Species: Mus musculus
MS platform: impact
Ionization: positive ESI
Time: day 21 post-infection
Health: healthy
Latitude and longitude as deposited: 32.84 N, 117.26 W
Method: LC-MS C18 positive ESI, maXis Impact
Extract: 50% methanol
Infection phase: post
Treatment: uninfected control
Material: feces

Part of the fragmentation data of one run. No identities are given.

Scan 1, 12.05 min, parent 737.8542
strong (>30%): 99.0850 117.0954 157.1268 175.1372 186.1276 233.1790 380.2498 389.2542 409.2707 438.2917 447.2939 467.3115 496.3321 505.3359 525.3533 554.3753 563.3777 621.4184 679.4597
medium (5-30%): 87.0486 108.0905 115.0806 157.1083 215.1490 313.2027 331.2148 351.2278 371.2422 409.7734 438.7938 448.2952 467.8127 496.8361 525.8555 554.8747 583.3952

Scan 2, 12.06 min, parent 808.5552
strong (>30%): 808.5546
medium (5-30%): 117.0965 562.3714
weak (<5%): 99.0843 157.1263 175.1369 389.2533 409.2675 417.2654 438.2887 446.2890 447.2945 467.3089 475.3110 475.8103 496.3315 504.3331 505.3350 525.3522 533.3502 533.8525 554.3712 563.3755 591.3893 621.4168 637.4144 679.4648 737.5052 744.8436 745.1787 745.5128 753.4978 759.5268 759.8497 760.1888 795.5436

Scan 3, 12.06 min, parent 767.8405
strong (>30%): 744.8462 745.1810 745.5164 745.8505
medium (5-30%): 746.1828 746.5165 764.1897 764.5273 764.8573 765.1918 765.5187

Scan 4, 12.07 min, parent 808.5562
strong (>30%): 808.5551
medium (5-30%): 117.0955
weak (<5%): 99.0853 115.0800 157.1270 175.1380 380.2483 388.2475 389.2528 409.2711 417.2657 438.2920 446.2865 447.2949 463.2945 467.3121 475.3087 496.3348 504.3298 504.8343 505.3345 525.3538 533.3513 533.8537 554.3729 562.3718 563.3792 621.4202 737.4988 745.1850 745.5187 753.4961 759.5223 759.8566 760.1896 795.5518

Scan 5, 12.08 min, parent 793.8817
strong (>30%): 793.8803
medium (5-30%): 175.1370 424.2786 467.3112 482.3188 496.3323 744.8502 745.1838 745.5163
weak (<5%): 87.0485 99.0855 117.0958 157.1272 366.2353 389.2532 395.2528 409.2686 409.7736 419.2616 438.2919 447.2961 453.2948 467.8113 511.3412 511.8394 525.3569 540.3610 540.8600 554.3708 598.4014 621.4183 651.4333 737.5076 745.8497 767.5193 774.5312

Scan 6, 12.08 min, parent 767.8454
strong (>30%): 744.8466 745.1823 745.5162 745.8500
medium (5-30%): 746.1840 764.1855 764.5284 764.8608 765.1965 765.5253
weak (<5%): 226.9541 746.5258

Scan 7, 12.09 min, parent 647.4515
strong (>30%): 644.9326 645.1862 645.4349 645.6837
medium (5-30%): 175.1355 388.2439 409.2725 417.2677 453.2963 460.3033 467.3135 475.3113 482.3147 496.3297 504.3313 505.3402 525.3536 547.8707 554.8734 562.3696 562.8742 569.3799 583.3917 612.4202 634.4438 644.4243 644.7035

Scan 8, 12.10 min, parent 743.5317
strong (>30%): 117.0959 175.1375 186.1293 233.1794 371.2445 380.2506 380.7523 389.2545 409.2709 409.7726 438.2923 438.7933 447.2964 467.3124 467.8142 496.3343 496.8346 505.3377 525.3544 525.8564 554.3757 554.8759 563.3795 583.3984 612.4166 621.4213 679.4621 737.5040 738.5096
medium (5-30%): 157.1080 157.1269 331.2130 351.2283 583.9004 622.4228 740.4998

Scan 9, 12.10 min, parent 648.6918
strong (>30%): 648.6916
medium (5-30%): 438.2887 645.1845 645.4376 645.6882
weak (<5%): 117.0958 347.2071 388.2480 417.2653 419.2690 424.2742 431.2851 433.2779 446.2885 453.2966 460.3019 467.3113 475.3160 482.3126 496.3341 511.3404 525.3569 540.3643 554.8809 562.3701 563.3841 605.4108 623.4016 645.9382 646.4373

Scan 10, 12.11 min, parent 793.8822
strong (>30%): 793.8825
medium (5-30%): 117.0959 453.2963 744.8443 745.1833 745.5168
weak (<5%): 99.0850 157.1254 175.1376 366.2332 380.2475 395.2561 409.2697 419.2635 424.2756 438.2935 447.2972 467.3118 482.3170 496.3335 505.3371 511.3369 511.8369 525.3574 540.3618 540.8632 563.3834 569.3798 598.3980 621.4158 627.4224 651.4308 679.4659 709.4758 737.5063 767.5164

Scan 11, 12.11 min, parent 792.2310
strong (>30%): 115.0797 117.0954 175.1379 395.2551 409.2720 424.2752 438.2913 447.2968 453.2968 467.3091 477.3085 482.3184 496.3342 511.3380 525.3518 540.3593 679.4632 737.5063 744.8479 745.1847 745.5176 767.5177
medium (5-30%): 157.1263 186.1272 233.1799 389.2575 419.2664 505.3380 554.3760 563.3806 569.3821 621.4212 651.4307 745.8525 789.2120 789.5444

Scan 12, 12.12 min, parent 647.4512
strong (>30%): 644.9341 645.1853 645.4391
medium (5-30%): 117.0970 366.2382 409.2643 417.2676 419.2697 431.2830 438.2903 438.7997 460.3046 467.3124 475.3095 482.3109 489.3201 496.3332 511.3318 519.3424 547.3637 554.8798 583.3934 605.4022 620.4159 621.4229 645.6920 645.9314

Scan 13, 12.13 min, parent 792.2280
strong (>30%): 87.0494 99.0858 115.0805 117.0962 157.1277 175.1386 389.2533 395.2570 395.7596 409.2704 419.2661 424.2743 438.2917 447.2957 453.2965 467.3115 467.8146 482.3187 482.8169 496.3358 505.3392 511.3423 525.3552 540.3610 554.3798 569.3763 598.4022 621.4196 651.4280 679.4605 709.4768 737.5034 744.8503 745.1821 745.5212 767.5141

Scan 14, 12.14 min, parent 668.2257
strong (>30%): 87.0491 117.0961 133.0910 158.9695 175.1374 226.9556 349.1899 360.2201 380.2500 389.2523 409.2714 438.2922 447.2907 460.3006 467.3108 467.8132 476.3041 496.3347 505.3356 518.3461 525.3571 554.3733 554.8729 563.3673 583.3978 583.8989 592.3881 621.4166 648.4391 648.6924 648.9411 650.4246 665.9550 666.2125 666.4631 666.7115

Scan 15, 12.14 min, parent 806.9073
strong (>30%): 87.0484 99.0855 117.0955 157.1284 175.1382 186.1294 233.1800 380.2504 388.2499 389.2564 405.2549 409.2704 417.2663 417.7699 438.2898 446.2880 446.7922 447.2976 463.2883 467.3163 475.3095 475.8066 496.3372 504.3325 505.3384 525.3538 525.8601 533.3524 533.8558 554.3696 591.3937 621.4247 679.4598 695.4555 737.5040 795.5452

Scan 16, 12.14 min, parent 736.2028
strong (>30%): 117.0961 157.1269 175.1373 186.1303 233.1782 380.2512 389.2534 409.2684 438.2910 447.2959 467.3128 496.3345 505.3388 525.3563 554.3771 563.3802 621.4200 679.4647
medium (5-30%): 87.0491 108.0907 115.0801 157.1096 313.2023 351.2309 371.2453 380.7552 409.7727 438.7968 467.8130 496.8346 525.8594 583.3964 622.4232 718.2344 732.5033 732.7548

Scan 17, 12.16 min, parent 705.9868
strong (>30%): 117.0954 175.1372 226.9542 233.1781 692.4683 702.9833 703.4734 703.7224 703.9753 704.2237 704.4663
medium (5-30%): 89.0650 389.2509 409.2637 438.2896 467.3125 490.3120 505.3501 525.3530 554.3748 562.3654 563.3711 577.3792 583.3860 584.3818 621.4068 670.7088 670.9508 679.4549 692.7164 702.7421 703.2189

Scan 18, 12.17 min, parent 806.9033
strong (>30%): 99.0845 115.0796 117.0955 157.1260 175.1374 233.1803 380.2509 388.2483 389.2515 405.2478 409.2663 417.2696 424.2736 438.2921 446.2899 446.7901 447.2921 460.3062 467.3107 475.3082 496.3324 504.3312 505.3299 521.3359 525.8517 533.3491 562.3681 563.3768 612.4172 620.4158 621.4150 637.4137 649.4325 679.4634 737.5010 795.5396

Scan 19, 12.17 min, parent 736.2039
strong (>30%): 99.0857 115.0798 117.0955 157.1259 175.1377 186.1297 233.1787 313.2033 380.2507 389.2534 409.2704 438.2899 438.7946 447.2955 467.3114 467.8149 496.3325 505.3366 525.3551 525.8534 554.3711 563.3779 621.4169 679.4626 732.5009
medium (5-30%): 108.0907 166.1304 291.2195 351.2283 380.7525 409.7709 448.2955 496.8352 564.3783 583.3955 717.9844

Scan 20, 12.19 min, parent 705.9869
strong (>30%): 117.0954 133.0918 175.1361 505.3348 702.7360 703.4733 703.7172 703.9769 704.2254 704.4745
medium (5-30%): 89.0654 226.9555 313.2050 409.2679 447.2897 467.3083 468.3055 496.3324 519.3334 525.3566 526.3433 533.3504 563.3748 577.3782 583.3989 584.3882 670.7065 679.4597 692.4749 692.7142 702.4846 702.9869 703.2184

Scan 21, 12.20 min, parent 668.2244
strong (>30%): 99.0833 115.0808 117.0950 157.1269 175.1369 233.1785 351.2259 380.2497 389.2524 409.2663 438.2919 447.2901 467.3133 468.3126 489.3238 496.3278 505.3322 525.3568 525.8567 554.3778 563.3616 581.3566 583.3962 583.8950 612.4204 612.9155 621.4171 648.4398 648.6904 648.9371 649.1921 665.4459 665.9490 666.2133 666.4508

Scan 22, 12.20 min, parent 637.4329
strong (>30%): 634.4296 637.4329
medium (5-30%): 117.0951 175.1347 226.9552 380.2522 409.2710 419.2620 424.2716 460.3018 467.3085 467.8139 525.3529 563.3845 621.4141 623.4171 633.9214 634.1762 634.6807 634.9290 635.4189
weak (<5%): 90.9830 447.2974 496.3364 505.3381 525.8470 554.3792 598.4047 612.9131 635.9049

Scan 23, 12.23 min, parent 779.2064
strong (>30%): 779.2057
medium (5-30%): 117.0963 175.1376 489.3272 759.8538
weak (<5%): 115.0790 186.1289 380.2473 389.2534 402.2639 409.2710 431.2812 433.2821 438.2912 438.7919 447.2930 460.3030 467.3127 491.3231 496.3383 505.3403 518.3487 518.8486 525.3568 525.8510 547.3638 554.3740 563.3859 576.3889 583.3993 621.4205 665.4458 679.4622 737.5038 759.5256 776.5218

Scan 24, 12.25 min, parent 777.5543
strong (>30%): 99.0853 117.0956 157.1270 175.1385 186.1275 215.1492 233.1815 389.2600 402.2645 409.2661 431.2865 433.2771 438.2934 447.2979 460.3036 460.8046 467.3126 467.8124 489.8265 491.3167 496.3343 505.3369 518.3451 525.3539 547.3769 549.3635 563.3720 607.4053 665.4438 723.4841 737.5010 759.5229 759.8609 774.2047 774.5281 774.8694

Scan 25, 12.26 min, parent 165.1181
strong (>30%): 107.0657 124.0913
medium (5-30%): 66.0409 120.0875 123.0980 125.0896 148.0913

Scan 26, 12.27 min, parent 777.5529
strong (>30%): 99.0854 115.0815 117.0957 157.1284 175.1363 233.1738 313.2018 389.2551 402.2655 409.2663 409.7767 431.2824 433.2794 438.2942 447.2926 460.3062 467.3180 489.3212 496.3314 505.3366 518.3475 525.3517 547.3702 549.3666 563.3738 607.4039 621.4199 634.4329 723.4926 737.5065 759.5219 760.1972 774.1981 774.5283 774.8697 775.2104

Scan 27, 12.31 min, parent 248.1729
strong (>30%): 124.0913
medium (5-30%): 107.0650 125.0944 148.0907 165.1182
weak (<5%): 149.0941
